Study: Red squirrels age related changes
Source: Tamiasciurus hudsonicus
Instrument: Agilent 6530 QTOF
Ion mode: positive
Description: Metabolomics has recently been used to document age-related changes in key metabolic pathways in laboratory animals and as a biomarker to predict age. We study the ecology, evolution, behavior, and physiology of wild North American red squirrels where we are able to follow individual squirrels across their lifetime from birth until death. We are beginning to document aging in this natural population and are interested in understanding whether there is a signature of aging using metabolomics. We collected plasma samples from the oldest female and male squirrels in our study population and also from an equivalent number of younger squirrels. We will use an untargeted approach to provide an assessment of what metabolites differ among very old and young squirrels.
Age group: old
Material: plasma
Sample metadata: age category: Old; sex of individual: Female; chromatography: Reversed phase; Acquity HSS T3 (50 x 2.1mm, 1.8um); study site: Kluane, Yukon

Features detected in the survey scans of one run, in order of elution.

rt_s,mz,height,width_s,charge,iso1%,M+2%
1349,644.393,1.2e4,3,1,39,-
1349,824.499,4.3e3,12,-,-,-
1349,321.242,3.8e3,2,-,-,-
1349,681.430,3.2e3,3,-,-,-
1350,848.512,1.5e4,6,1,52,-
1350,652.419,1.0e4,3,1,49,-
1350,308.193,9.5e3,3,-,-,-
1350,357.242,8.1e3,3,-,-,-
1350,267.165,7.4e3,3,-,-,-
1350,752.458,6.9e3,9,1,48,-
1350,632.389,6.7e3,5,-,-,-
1350,326.164,5.4e3,3,-,-,-
1350,305.245,5.1e3,9,-,-,-
1350,335.257,4.0e3,5,-,-,-
1350,585.376,2.8e3,3,-,-,-
1350,594.357,1.5e4,3,-,-,-
1350,708.442,1.5e4,4,1,47,-
1350,728.442,1.4e4,5,1,45,-
1350,774.460,7.1e3,9,1,47,-
1350,307.228,6.7e3,3,-,-,-
1350,729.440,6.2e3,8,-,-,-
1350,469.316,5.1e3,5,-,-,-
1350,808.487,5.0e3,8,1,52,89
1350,798.463,4.5e3,12,-,-,-
1350,831.521,4.3e3,5,-,-,-
1350,767.447,3.6e3,5,-,-,-
1351,732.442,1.4e4,13,-,-,-
1351,712.435,1.3e4,6,1,45,-
1351,401.268,7.2e3,3,-,-,-
1351,658.385,7.1e3,3,-,-,-
1351,438.300,5.8e3,3,-,-,-
1351,719.437,4.6e3,5,-,-,-
1351,707.436,4.4e3,5,-,-,-
1351,463.335,4.4e3,5,-,-,-
1351,654.383,4.0e3,3,1,60,-
1351,639.408,3.9e3,5,1,65,61
1351,913.559,3.4e3,5,-,-,-
1351,725.429,3.2e3,7,-,-,-
1351,578.376,3.0e3,2,-,-,-
1351,460.282,2.9e3,4,-,-,-
1351,529.331,1.3e4,3,2,50,-
1351,374.265,8.7e3,2,-,-,-
1351,596.385,4.6e3,3,-,-,-
1351,461.778,4.4e3,2,-,-,-
1351,685.409,3.8e3,6,-,-,-
1351,600.341,3.4e3,6,-,-,-
1351,656.391,3.3e3,13,-,-,-
1351,425.286,3.3e3,3,-,-,-
1351,705.431,3.0e3,5,-,-,-
1351,284.639,2.9e3,3,-,-,-
1351,785.470,2.8e3,8,-,-,-
1352,451.792,1.8e4,3,2,54,-
1352,624.390,1.7e4,5,1,39,14
1352,512.455,9.4e3,3,1,28,-
1352,411.206,9.0e3,3,1,28,-
1352,460.777,8.9e3,3,-,-,-
1352,283.642,5.6e3,4,-,-,-
1352,304.156,5.0e3,5,-,-,-
1352,538.324,4.7e3,3,-,-,-
1352,880.736,3.6e3,11,-,-,-
1352,365.266,3.4e3,3,-,-,-
1352,938.543,2.9e3,7,-,-,-
1352,581.353,2.8e3,3,-,-,-
1352,256.263,1.2e4,3,-,-,-
1352,468.311,7.4e3,5,-,-,-
1352,893.535,5.3e3,14,-,-,-
1352,740.437,4.7e3,13,-,-,-
1352,417.301,3.7e3,4,-,-,-
1352,891.543,3.6e3,10,-,-,-
1353,662.404,1.7e4,4,-,-,-
1353,826.517,9.3e3,14,1,55,-
1353,658.403,8.8e3,4,1,44,-
1353,473.326,7.3e3,6,1,35,-
1353,912.550,6.8e3,13,-,-,-
1353,608.391,1.8e4,4,1,38,-
1353,690.429,1.7e4,5,1,42,-
1353,415.282,1.1e4,5,1,27,-
1353,630.374,3.8e3,5,-,-,-
1353,260.658,3.7e3,2,-,-,-
1353,303.648,3.2e3,2,-,-,-
1353,834.508,2.9e3,4,-,-,-
1354,536.370,1.5e4,7,-,-,-
1354,333.240,1.2e4,4,1,22,-
1354,302.649,8.2e3,3,2,39,-
1354,351.252,6.4e3,8,-,-,-
1354,778.465,4.9e3,13,-,-,-
1354,567.346,4.2e3,2,2,75,-
1354,440.309,3.7e3,2,-,-,-
1354,461.320,3.1e3,3,-,-,-
1354,174.957,2.9e3,14,-,-,-
1354,655.424,2.8e3,3,-,-,-
1354,779.456,2.8e3,5,-,-,-
1354,301.648,2.7e3,3,-,-,-
1354,844.526,1.9e4,10,1,46,-
1354,734.445,1.5e4,8,1,45,58
1354,866.521,1.1e4,12,1,52,-
1354,738.439,8.6e3,5,1,48,-
1354,764.459,7.9e3,9,1,48,86
1354,558.352,7.8e3,7,1,38,-
1354,822.528,7.0e3,9,-,-,-
